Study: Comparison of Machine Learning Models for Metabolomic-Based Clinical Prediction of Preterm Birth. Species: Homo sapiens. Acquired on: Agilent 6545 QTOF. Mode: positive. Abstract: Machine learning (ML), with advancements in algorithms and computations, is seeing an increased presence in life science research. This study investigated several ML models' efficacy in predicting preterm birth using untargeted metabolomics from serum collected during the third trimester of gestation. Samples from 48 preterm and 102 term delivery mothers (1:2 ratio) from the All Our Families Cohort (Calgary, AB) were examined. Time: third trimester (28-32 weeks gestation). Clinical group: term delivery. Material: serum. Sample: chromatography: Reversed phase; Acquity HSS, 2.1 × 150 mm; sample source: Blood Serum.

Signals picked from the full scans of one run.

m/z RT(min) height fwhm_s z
386.200 1.27 7.6e2 2 -
293.241 1.27 7.6e2 3 -
170.117 1.27 7.3e2 3 -
264.107 1.27 6.9e2 3 -
247.128 1.27 6.7e2 2 -
196.096 1.27 6.6e2 4 -
176.127 1.27 6.6e2 3 -
305.169 1.27 6.4e2 2 -
224.147 1.27 6.4e2 2 -
84.080 1.27 6.3e2 4 -
251.174 1.27 5.9e2 4 -
190.107 1.27 4.8e3 4 1
147.043 1.27 4.0e3 3 1
95.049 1.27 3.2e3 3 -
138.090 1.27 3.1e3 5 1
146.081 1.27 3.0e3 3 -
110.059 1.27 2.7e3 5 -
236.997 1.27 2.6e3 4 -
172.096 1.27 2.5e3 3 -
128.070 1.27 2.2e3 3 -
344.132 1.27 2.2e3 3 1
234.096 1.27 2.1e3 3 1
208.065 1.27 2.1e3 4 -
200.099 1.27 1.9e3 2 -
204.123 1.27 1.8e3 5 -
198.112 1.27 1.7e3 4 -
110.070 1.27 1.6e3 4 -
114.055 1.27 1.4e3 3 -
246.097 1.27 1.3e3 3 -
226.107 1.27 1.3e3 4 -
146.117 1.27 1.3e3 4 -
156.101 1.27 1.2e3 4 -
139.050 1.27 1.2e3 4 -
100.075 1.27 1.2e3 4 -
171.148 1.27 1.2e3 4 -
187.108 1.27 1.1e3 4 -
84.044 1.27 1.0e3 3 -
275.123 1.27 9.9e2 3 -
230.112 1.27 9.8e2 4 -
242.102 1.27 9.5e2 3 -
104.070 1.27 8.9e2 6 -
210.111 1.27 8.7e2 5 -
305.082 1.27 8.7e2 3 -
234.132 1.27 8.4e2 3 -
337.062 1.27 7.8e2 2 -
98.096 1.27 7.8e2 4 -
328.221 1.27 7.8e2 4 -
222.132 1.27 7.7e2 4 -
233.117 1.27 7.6e2 2 -
174.076 1.27 7.3e2 3 -
126.026 1.27 7.2e2 7 -
228.122 1.27 6.7e2 3 -
219.017 1.27 6.5e2 4 -
315.189 1.27 6.2e2 3 -
326.122 1.27 5.8e2 3 -
124.507 1.27 5.8e2 7 -
217.067 1.28 4.3e3 7 1
188.127 1.28 3.6e3 4 -
124.086 1.28 3.4e3 4 -
311.195 1.28 3.2e3 4 1
166.085 1.28 2.8e3 4 -
153.064 1.28 2.4e3 5 -
241.154 1.28 2.0e3 6 1
153.040 1.28 1.7e3 3 -
204.063 1.28 1.7e3 3 -
214.107 1.28 1.5e3 4 -
206.138 1.28 1.3e3 3 -
289.088 1.28 1.1e3 6 -
240.083 1.28 1.0e3 5 -
125.072 1.28 9.5e2 5 -
184.107 1.28 9.0e2 3 -
116.106 1.28 8.6e2 5 -
405.025 1.28 8.5e2 3 -
246.133 1.28 8.4e2 4 -
170.012 1.28 7.7e2 8 -
225.122 1.28 6.6e2 4 -
174.122 1.28 4.7e3 5 -
180.101 1.28 3.4e3 4 -
276.143 1.28 2.5e3 4 1
188.092 1.28 2.4e3 5 -
119.036 1.28 1.4e3 6 -
287.649 1.28 1.2e3 4 -
111.053 1.28 1.1e3 6 -
184.057 1.28 1.0e3 11 -
247.078 1.28 8.5e2 6 -
251.043 1.28 7.6e2 5 -
337.145 1.28 7.0e2 6 -
130.525 1.28 6.4e2 6 -
230.138 1.28 5.9e2 5 -
214.141 1.28 5.9e2 4 -
143.032 1.29 1.4e3 8 -
162.017 1.29 1.2e3 7 -
170.091 1.29 1.1e3 6 -
305.119 1.29 1.1e3 7 -
323.027 1.29 1.0e3 5 -
89.070 1.29 4.0e3 5 -
214.068 1.29 2.6e3 7 -
139.075 1.29 1.3e3 6 -
261.093 1.29 1.3e3 8 -
316.135 1.29 7.1e2 5 -
245.099 1.30 1.5e3 9 -
209.089 1.30 7.3e2 7 -
226.068 1.30 6.5e2 8 -
138.052 1.30 2.5e3 9 -
159.027 1.30 2.5e3 8 -
150.018 1.30 1.9e3 7 -
234.999 1.30 8.3e2 6 -
175.048 1.31 7.3e2 8 -
193.974 1.32 8.3e2 6 -
284.098 1.32 8.8e2 13 -
176.030 1.32 8.1e2 7 -
244.993 1.33 3.0e3 7 -
337.040 1.33 1.6e3 12 -
357.006 1.33 6.4e2 5 -
157.141 1.37 5.9e2 9 -
213.036 1.39 1.5e3 6 -
216.049 1.40 1.0e3 6 -
186.037 1.40 6.6e2 5 -
286.044 1.40 6.4e2 13 -
259.024 1.41 8.1e2 13 -
191.971 1.41 6.4e2 14 -
269.053 1.42 1.7e3 12 -
66.004 1.43 1.6e3 17 -
94.504 1.44 9.9e2 14 -
188.000 1.44 9.0e2 16 -
137.019 1.44 8.4e2 16 -
154.029 1.48 1.3e3 5 -
219.017 1.48 6.6e2 6 -
172.059 1.48 1.5e3 6 -
244.081 1.48 6.9e2 11 -
133.033 1.49 2.8e3 6 -
158.051 1.49 6.2e2 6 -
86.517 1.50 2.3e3 13 -
224.127 1.50 1.3e3 6 -
117.054 1.50 7.4e2 6 -
146.117 1.50 7.7e2 6 -
269.087 1.51 3.7e3 9 -
228.083 1.51 1.8e3 10 -
249.027 1.52 1.1e3 5 -
162.998 1.52 8.6e2 6 -
154.047 1.53 4.8e3 8 1
143.117 1.53 7.8e2 6 -
213.123 1.53 2.0e3 7 -
176.029 1.53 7.7e2 5 -
171.026 1.53 5.9e2 6 -
276.143 1.54 2.7e3 9 -
215.089 1.54 2.7e3 7 -
240.122 1.54 8.8e2 6 -
316.135 1.55 1.4e3 7 -
201.030 1.55 8.2e2 6 -
307.043 1.55 7.2e2 6 -
196.096 1.55 6.4e2 8 -
229.067 1.55 2.3e3 8 1
280.091 1.56 1.4e3 6 -
152.031 1.56 8.0e2 9 -
243.083 1.56 4.2e3 8 -
250.104 1.56 9.1e2 4 -
154.084 1.57 1.5e3 6 -
282.190 1.57 8.0e2 6 -
176.065 1.58 2.4e3 5 -
163.047 1.58 2.0e3 5 -
312.119 1.58 1.1e3 5 -
128.070 1.59 3.1e3 5 -
109.076 1.59 1.7e3 5 -
191.023 1.59 6.2e2 8 -
231.083 1.59 2.8e3 16 -
261.094 1.60 3.6e3 6 1
365.140 1.60 9.2e2 6 -
100.075 1.60 6.6e2 8 -
327.190 1.60 1.2e3 8 -
145.032 1.61 1.2e3 6 -
210.073 1.61 8.9e2 16 -
162.059 1.61 8.3e2 5 -
190.107 1.61 7.0e2 8 -
260.112 1.62 9.9e2 6 -
102.127 1.63 6.8e2 6 -
242.100 1.63 6.0e2 12 -
234.133 1.63 7.2e2 10 -
212.089 1.64 3.3e3 6 -
182.079 1.64 1.6e3 7 -
98.059 1.64 7.6e2 7 -
181.025 1.64 7.4e2 6 -
136.039 1.65 1.0e3 6 -
155.117 1.65 6.5e2 4 -
167.079 1.66 1.1e3 11 -
141.958 1.67 3.6e3 107 -
88.932 1.67 8.7e2 83 -
97.969 1.67 7.0e2 97 -
241.068 1.68 1.1e3 8 -
251.135 1.68 6.2e2 7 -
186.055 1.69 1.1e3 5 -
150.052 1.70 1.9e3 10 -
174.052 1.70 5.9e2 6 -
204.123 1.71 1.5e3 6 -
203.088 1.71 1.2e3 7 -
245.099 1.71 1.9e3 8 -
88.075 1.72 1.4e3 6 -
225.122 1.72 1.3e3 6 -
247.104 1.72 6.6e2 5 -
182.984 1.72 1.2e3 101 -
